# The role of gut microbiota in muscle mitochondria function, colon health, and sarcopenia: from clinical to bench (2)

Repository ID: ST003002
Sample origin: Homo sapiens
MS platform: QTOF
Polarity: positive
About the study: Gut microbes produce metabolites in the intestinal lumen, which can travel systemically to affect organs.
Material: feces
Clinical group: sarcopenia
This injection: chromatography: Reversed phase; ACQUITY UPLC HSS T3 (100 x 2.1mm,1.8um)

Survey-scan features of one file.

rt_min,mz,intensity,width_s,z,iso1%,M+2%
2.55,351.228,3.6e2,2,-,-,-
2.55,339.105,3.6e2,2,-,-,-
2.55,266.139,3.3e2,2,-,-,-
2.56,264.160,7.5e2,3,-,-,-
2.56,253.105,6.8e2,17,-,-,-
2.56,120.080,3.8e2,2,-,-,-
2.57,228.123,9.9e2,3,-,-,-
2.57,211.058,8.4e2,3,-,-,-
2.57,209.127,3.9e2,2,-,-,-
2.57,294.143,3.7e2,4,-,-,-
2.58,278.139,4.7e2,3,-,-,-
2.58,129.055,4.3e2,3,-,-,-
2.58,143.020,3.0e2,4,-,-,-
2.58,95.086,2.7e2,5,-,-,-
2.59,326.038,1.1e3,3,-,-,-
2.59,367.149,9.9e2,3,-,-,-
2.59,317.114,3.3e2,7,-,-,-
2.59,270.132,3.2e2,2,-,-,-
2.60,156.101,8.7e2,3,-,-,-
2.60,255.132,4.8e2,3,-,-,-
2.60,449.197,4.8e2,6,-,-,-
2.60,337.140,3.7e2,7,-,-,-
2.60,310.129,3.3e2,13,-,-,-
2.60,281.099,2.4e2,3,-,-,-
2.60,285.142,8.7e2,3,-,-,-
2.60,258.133,5.4e2,3,-,-,-
2.60,316.222,5.0e2,4,-,-,-
2.60,145.008,4.2e2,10,-,-,-
2.60,280.117,3.6e2,4,-,-,-
2.61,114.092,8.8e2,4,-,-,-
2.61,158.118,8.6e2,2,-,-,-
2.61,314.180,8.5e2,3,-,-,-
2.61,297.153,7.2e2,2,-,-,-
2.61,284.149,6.1e2,4,-,-,-
2.61,308.112,4.6e2,8,-,-,-
2.61,341.171,4.3e2,3,-,-,-
2.61,230.097,3.5e2,3,-,-,-
2.61,140.108,3.3e2,2,-,-,-
2.62,321.094,1.2e3,3,-,-,-
2.62,253.068,1.0e3,3,-,-,-
2.62,308.149,9.5e2,3,-,-,-
2.62,139.039,8.2e2,3,-,-,-
2.62,245.186,8.0e2,3,-,-,-
2.62,128.070,3.8e2,3,-,-,-
2.62,226.107,3.7e2,2,-,-,-
2.62,297.179,3.3e2,2,-,-,-
2.64,387.191,6.4e2,3,-,-,-
2.64,445.148,4.2e2,2,-,-,-
2.65,269.136,5.5e2,3,-,-,-
2.65,272.233,4.7e2,3,-,-,-
2.65,236.091,3.4e2,3,-,-,-
2.65,465.244,3.3e2,2,-,-,-
2.65,253.102,6.6e2,2,-,-,-
2.65,307.202,5.1e2,5,-,-,-
2.65,214.109,4.7e2,3,-,-,-
2.65,421.167,4.5e2,2,-,-,-
2.66,321.131,1.2e3,2,-,-,-
2.66,348.105,8.9e2,3,-,-,-
2.66,273.087,7.7e2,4,-,-,-
2.66,246.079,4.8e2,2,-,-,-
2.66,290.103,4.6e2,2,-,-,-
2.66,171.101,2.7e2,6,-,-,-
2.67,138.055,8.2e2,3,-,-,-
2.67,254.101,6.6e2,2,-,-,-
2.67,232.118,6.3e2,3,-,-,-
2.68,325.175,8.1e2,5,-,-,-
2.68,296.196,7.4e2,4,-,-,-
2.68,130.065,5.5e2,9,-,-,-
2.68,252.160,5.3e2,4,-,-,-
2.68,313.185,5.3e2,3,-,-,-
2.69,155.039,1.4e3,4,-,-,-
2.69,240.123,8.6e2,4,-,-,-
2.69,255.121,3.9e2,2,-,-,-
2.70,137.060,1.1e3,4,-,-,-
2.70,327.020,8.4e2,3,-,-,-
2.70,151.075,7.4e2,37,-,-,-
2.70,364.136,5.6e2,4,-,-,-
2.70,349.003,4.7e2,2,-,-,-
2.70,309.011,4.3e2,2,-,-,-
2.70,277.120,4.0e2,5,-,-,-
2.70,172.988,3.9e2,4,-,-,-
2.70,156.978,2.9e2,5,-,-,-
2.70,339.191,5.2e2,5,-,-,-
2.70,331.222,5.0e2,6,-,-,-
2.70,364.269,4.2e2,6,-,-,-
2.70,435.222,3.4e2,3,-,-,-
2.70,171.966,3.3e2,21,-,-,-
2.70,271.112,3.2e2,3,-,-,-
2.70,400.206,3.1e2,2,-,-,-
2.71,309.180,1.0e3,4,-,-,-
2.71,201.159,6.1e2,2,-,-,-
2.71,295.165,5.3e2,6,-,-,-
2.71,71.953,3.5e2,10,-,-,-
2.72,153.091,8.8e2,50,-,-,-
2.72,328.186,7.0e2,7,-,-,-
2.72,395.217,3.6e2,2,-,-,-
2.72,98.962,3.2e2,6,-,-,-
2.73,169.078,1.3e3,2,-,-,-
2.73,359.227,4.2e2,2,-,-,-
2.73,249.122,4.0e2,5,-,-,-
2.73,291.133,3.6e2,4,-,-,-
2.73,136.930,3.2e2,4,-,-,-
2.74,340.147,7.3e2,3,-,-,-
2.74,95.049,6.8e2,59,-,-,-
2.74,155.107,3.3e2,20,-,-,-
2.74,243.120,3.2e2,3,-,-,-
2.75,260.103,1.1e3,3,-,-,-
2.75,241.107,9.3e2,3,-,-,-
2.75,300.095,8.7e2,3,-,-,-
2.75,264.134,7.5e2,4,-,-,-
2.75,281.099,7.2e2,3,-,-,-
2.75,180.066,4.3e2,3,-,-,-
2.75,348.144,4.1e2,4,-,-,-
2.75,181.086,4.0e2,2,-,-,-
2.75,278.113,3.8e2,3,-,-,-
2.75,97.065,3.8e2,18,-,-,-
2.75,218.081,3.7e2,2,-,-,-
2.75,188.071,5.3e2,7,-,-,-
2.75,193.084,4.6e2,50,-,-,-
2.75,145.008,3.4e2,9,-,-,-
2.76,134.023,5.7e2,3,-,-,-
2.76,197.117,5.6e2,19,-,-,-
2.76,91.055,3.3e2,15,-,-,-
2.76,132.102,3.2e2,3,-,-,-
2.76,152.071,3.1e2,4,-,-,-
2.76,322.176,3.1e2,3,-,-,-
2.77,245.186,1.4e3,3,-,-,-
2.77,290.100,1.0e3,3,-,-,-
2.77,213.113,6.2e2,48,-,-,-
2.77,331.130,6.1e2,6,-,-,-
2.77,86.061,6.0e2,5,-,-,-
2.77,288.084,5.7e2,4,-,-,-
2.77,184.097,3.9e2,2,-,-,-
2.77,365.173,3.5e2,2,-,-,-
2.77,323.158,2.9e2,7,-,-,-
2.78,279.133,8.5e2,3,-,-,-
2.78,295.201,5.2e2,4,-,-,-
2.78,367.149,4.9e2,4,-,-,-
2.78,539.242,3.9e2,2,-,-,-
2.78,53.020,3.4e2,5,-,-,-
2.79,319.127,8.8e2,3,-,-,-
2.79,141.091,5.7e2,43,-,-,-
2.79,87.044,4.6e2,56,-,-,-
2.79,375.117,3.7e2,2,-,-,-
2.79,449.191,3.6e2,12,-,-,-
2.79,91.015,3.4e2,3,-,-,-
2.79,429.174,3.2e2,5,-,-,-
2.80,296.150,5.4e2,2,-,-,-
2.80,79.055,4.1e2,8,-,-,-
2.80,120.081,4.0e2,3,-,-,-
2.80,261.125,4.0e2,2,-,-,-
2.80,281.146,3.4e2,6,-,-,-
2.80,335.170,1.3e3,3,-,-,-
2.80,239.138,1.2e3,6,-,-,-
2.80,298.097,6.4e2,3,-,-,-
2.80,329.206,5.8e2,6,-,-,-
2.80,255.132,4.2e2,3,-,-,-
2.80,277.118,3.7e2,3,-,-,-
2.80,254.139,2.7e2,3,-,-,-
2.81,310.147,1.5e3,4,-,-,-
2.81,201.070,1.4e3,3,-,-,-
2.81,196.060,8.9e2,3,-,-,-
2.81,161.108,7.0e2,3,-,-,-
2.81,290.139,6.4e2,4,-,-,-
2.82,583.268,8.5e2,2,-,-,-
2.82,102.091,6.0e2,2,-,-,-
2.82,318.202,4.2e2,4,-,-,-
2.83,229.097,9.9e2,4,-,-,-
2.83,293.149,8.0e2,7,-,-,-
2.83,214.108,7.5e2,3,-,-,-
2.83,252.123,6.7e2,3,-,-,-
2.83,311.154,6.7e2,3,-,-,-
2.83,182.081,4.2e2,2,-,-,-
2.83,431.229,3.8e2,3,-,-,-
2.84,233.128,1.1e3,3,-,-,-
2.84,156.102,6.3e2,16,-,-,-
2.84,172.097,4.2e2,2,-,-,-
2.84,282.181,3.5e2,4,-,-,-
2.85,317.147,8.1e2,3,-,-,-
2.85,113.060,4.7e2,49,-,-,-
2.85,255.122,4.4e2,30,-,-,-
2.85,377.141,4.4e2,2,-,-,-
2.85,246.169,4.2e2,3,-,-,-
2.85,201.103,4.2e2,4,-,-,-
2.85,156.080,3.9e2,3,-,-,-
2.85,174.113,3.5e2,8,-,-,-
2.85,431.181,2.9e2,4,-,-,-
2.85,125.060,2.4e2,6,-,-,-
2.85,283.115,1.5e3,4,-,-,-
2.85,227.081,1.4e3,4,-,-,-
2.85,358.207,1.4e3,3,-,-,-
2.85,211.095,9.1e2,21,-,-,-
2.85,306.191,6.0e2,4,-,-,-
2.85,241.155,5.9e2,2,-,-,-
2.85,295.116,5.8e2,7,-,-,-
2.85,243.122,5.1e2,6,-,-,-
2.85,315.134,4.2e2,15,-,-,-
2.85,341.179,4.2e2,2,-,-,-
2.85,346.086,3.2e2,2,-,-,-
2.85,377.171,3.2e2,4,-,-,-
